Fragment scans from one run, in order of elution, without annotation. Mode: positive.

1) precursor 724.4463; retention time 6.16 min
+++, above 40% of base peak: m/z 124.0798	133.0846	177.1110
++, 10-40%: m/z 102.0659	117.0886	131.0654	146.0923	168.1058	178.1149	190.1184	199.1213	221.1367	230.1541	243.1504	265.1611	269.1743	296.1872	309.1892	335.2155	432.2838	478.2793	722.7811
+, below 10%: m/z 134.0903	161.1132	276.1541	320.8728	328.7087	350.7121	372.2377	372.7315	379.2363	388.2433	415.9211	484.3112	504.3296	520.3185

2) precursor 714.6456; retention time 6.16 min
+++, above 40% of base peak: m/z 102.0660	124.0802	133.0846	177.1105
++, 10-40%: m/z 146.0914	155.0965	168.1051	199.1223	221.1373	243.1499	265.1612	309.1903	344.2164	353.2155	397.2401	652.4157
+, below 10%: m/z 117.0909	131.0666	190.1183	203.1279	212.1291	274.1732	282.1878	291.1889	295.6887	306.7008	315.1982	317.7020	335.2129	355.2269	361.7293	362.2266	372.9839	376.9934	387.9911	420.0695

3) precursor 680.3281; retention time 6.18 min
+++, above 40% of base peak: m/z 102.0666	124.0790	133.0848	177.1111
++, 10-40%: m/z 131.0694	134.0882	146.0929	155.0982	168.1055	178.1126	190.1203	199.1235	221.1373	243.1487	265.1604	309.1961	314.8623	339.7162	678.6250	678.7420	678.8223
+, below 10%: m/z 115.0735	175.0939	212.1346	295.6846	361.7395	371.2244	415.2460	520.8175	575.6583	677.5406	680.3205

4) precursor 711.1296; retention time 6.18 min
+++, above 40% of base peak: m/z 102.0659	124.0806	133.0845	177.1113
++, 10-40%: m/z 117.0945	131.0689	146.0928	155.0973	168.1077	175.0960	178.1141	199.1233	221.1361	222.1458	232.1271	243.1472	256.1578	265.1600	287.1809	309.1901	313.1982	317.7039	335.2156	346.2306	349.8870	353.2151	372.2428	393.4596	394.2458	397.2426	413.2554	418.6898	437.8809	443.2760	449.7898	656.4125

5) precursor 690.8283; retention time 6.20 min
+++, above 40% of base peak: m/z 102.0667	124.0785	133.0849	177.1118
++, 10-40%: m/z 117.0910	146.0928	155.0990	168.1088	199.1249	212.1309	221.1384	243.1513	265.1658	688.4326
+, below 10%: m/z 113.0602	115.0745	134.0867	159.0994	175.0953	178.1147	190.1195	234.1493	353.2142	355.2225	388.2359	433.7783	520.3100	686.2525	686.4314	686.7467	686.7840	687.8273	688.5821	688.9669	689.0514	690.8353

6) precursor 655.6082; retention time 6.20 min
+++, above 40% of base peak: m/z 102.0665	124.0792	133.0852	146.0928	177.1116
++, 10-40%: m/z 117.0881	144.0773	155.0963	168.1066	175.0962	190.1184	199.1225	221.1385	243.1539	250.1587	265.1635	300.1896	652.4066
+, below 10%: m/z 113.0598	222.1420	238.1588	295.6878	309.1885	317.7018	335.2211	339.7071	353.2165	354.9806	361.7267	388.2389	649.7344	651.1098	652.2142	652.4875	653.0165	653.9897

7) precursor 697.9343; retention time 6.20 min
+++, above 40% of base peak: m/z 102.0668	124.0803	133.0857	177.1125
++, 10-40%: m/z 115.0752	146.0941	155.0993	168.1071	199.1265	221.1363
+, below 10%: m/z 111.0740	113.0602	117.0901	131.0700	134.0860	159.1048	166.0899	175.0937	178.1142	190.1172	219.1214	238.1619	243.1518	265.1631	295.6926	309.1936	320.6983	351.2176	438.1123	693.7695	693.9213	695.6163	695.7516	696.2232	696.2744	696.4312

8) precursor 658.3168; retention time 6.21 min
+++, above 40% of base peak: m/z 102.0666	124.0800	133.0851	177.1114
++, 10-40%: m/z 131.0701	146.0921	155.0981	168.1044	178.1123	190.1214	199.1227	221.1377	243.1507	265.1623	300.1912	388.2459	652.4062
+, below 10%: m/z 117.0912	175.0954	263.1499	339.7149	344.2232	350.2200	361.7303	393.9195	405.7603	446.2852	474.9599	518.8243	547.3351	652.2112	653.0886	654.0711	654.2692	655.8099	656.7630

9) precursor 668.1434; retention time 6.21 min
+++, above 40% of base peak: m/z 102.0663	124.0797	133.0854	177.1121	221.1356
++, 10-40%: m/z 117.0886	131.0688	134.0876	146.0931	155.0994	168.1080	190.1239	199.1242	212.1335	234.1460	243.1512	252.1642	256.1594	265.1613	269.1746	274.1776	287.1748	295.6879	296.1937	300.1909	305.8673	309.1874	318.2112	327.2068	349.2154	353.2178	358.8842	361.7278	362.2332	376.9926	652.4176

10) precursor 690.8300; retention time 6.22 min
+++, above 40% of base peak: m/z 133.0855	177.1117
++, 10-40%: m/z 102.0668	124.0795	146.0934	155.0981	168.1044	199.1249	221.1377
+, below 10%: m/z 111.0705	115.0737	117.0903	131.0706	144.0773	159.1012	175.0964	178.1161	190.1186	212.1286	238.1602	243.1535	265.1646	282.1870	291.1957	309.1906	317.7039	335.2097	388.2587	482.2999	601.6802	686.4261	686.8942	687.4246	687.6360	688.9365	690.8249

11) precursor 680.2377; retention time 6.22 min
+++, above 40% of base peak: m/z 102.0674	124.0793	133.0845	177.1116	221.1370
++, 10-40%: m/z 111.0732	117.0907	146.0933	155.0978	166.0861	178.1141	190.1184	199.1227	243.1511	265.1626	270.8383	291.1856	295.6875	305.8624	314.8677	344.2211	353.2215	361.7271	383.9980	397.2447	410.0156	483.6830	652.4146
+, below 10%: m/z 168.1039	287.1783	300.1848	324.6954	335.2247	361.9865	441.2595	525.2646

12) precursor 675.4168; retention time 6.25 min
+++, above 40% of base peak: m/z 102.0667	124.0794	133.0853	146.0923	177.1100
++, 10-40%: m/z 117.0918	155.0991	168.1062	199.1223	221.1364	243.1508	315.2025
+, below 10%: m/z 164.1033	190.1223	219.1234	265.1677	296.1909	300.1927	306.1908	317.7031	335.2134	339.9685	349.8799	353.2164	372.2388	389.9352	402.4527	415.2523	419.8684	440.9536	524.8168	670.2232	670.4273	671.5897	672.8793	673.4297

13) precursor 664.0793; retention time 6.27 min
+++, above 40% of base peak: m/z 124.0790	133.0856	177.1118
++, 10-40%: m/z 102.0678	115.0750	131.0719	146.0936	155.0987	168.1077	175.0948	221.1378	265.1615
+, below 10%: m/z 117.0896	134.0877	144.0767	165.0816	166.0874	190.1147	199.1261	210.1135	219.1208	240.1201	274.1824	295.6894	300.1830	326.2157	350.2206	353.2144	362.2340	363.8367	468.7221	658.0092	661.0009	661.2125	661.6156	661.8090

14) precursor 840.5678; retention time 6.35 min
+++, above 40% of base peak: m/z 431.2774
++, 10-40%: m/z 432.2810	840.5681
+, below 10%: m/z 355.2617	356.2650	357.2697	373.2713	374.2766	375.2802	392.2840	426.3165	427.3244	428.3299	429.2634	433.2805	434.2901	449.2840	450.2915	451.2776	801.5770	819.5878	820.5737

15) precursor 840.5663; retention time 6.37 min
+++, above 40% of base peak: m/z 431.2774
++, 10-40%: m/z 432.2782	449.2878	840.5648
+, below 10%: m/z 124.0795	133.0853	355.2657	356.2660	357.2666	373.2728	374.2874	375.2873	426.3262	427.3307	429.2629	429.3393	433.2819	434.2787	450.2875	583.2373	725.2075	819.5922	820.6075

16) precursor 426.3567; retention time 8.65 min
+++, above 40% of base peak: m/z 324.3235	426.3560
+, below 10%: m/z 144.1002	220.9298	288.9239	325.3286	368.2887

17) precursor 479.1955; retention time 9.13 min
+++, above 40% of base peak: m/z 343.2201
++, 10-40%: m/z 165.0866	344.2209
+, below 10%: m/z 345.2281	465.3792	479.1970

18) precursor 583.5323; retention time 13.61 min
+++, above 40% of base peak: m/z 265.2529	283.2649
++, 10-40%: m/z 135.1180	139.1117	153.1269	247.2423	266.2550	284.2672	547.5027
+, below 10%: m/z 95.0812	97.0991	109.0992	149.1314	163.1474	167.1405	181.1565	185.1525	195.1711	209.1914	213.1854	248.2402	529.4935	530.5102	548.5219

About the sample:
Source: Homo sapiens
MS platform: maXis
Study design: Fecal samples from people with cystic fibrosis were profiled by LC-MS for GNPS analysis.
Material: feces
Clinical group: cystic fibrosis
Project: CF Fecal study
Accession: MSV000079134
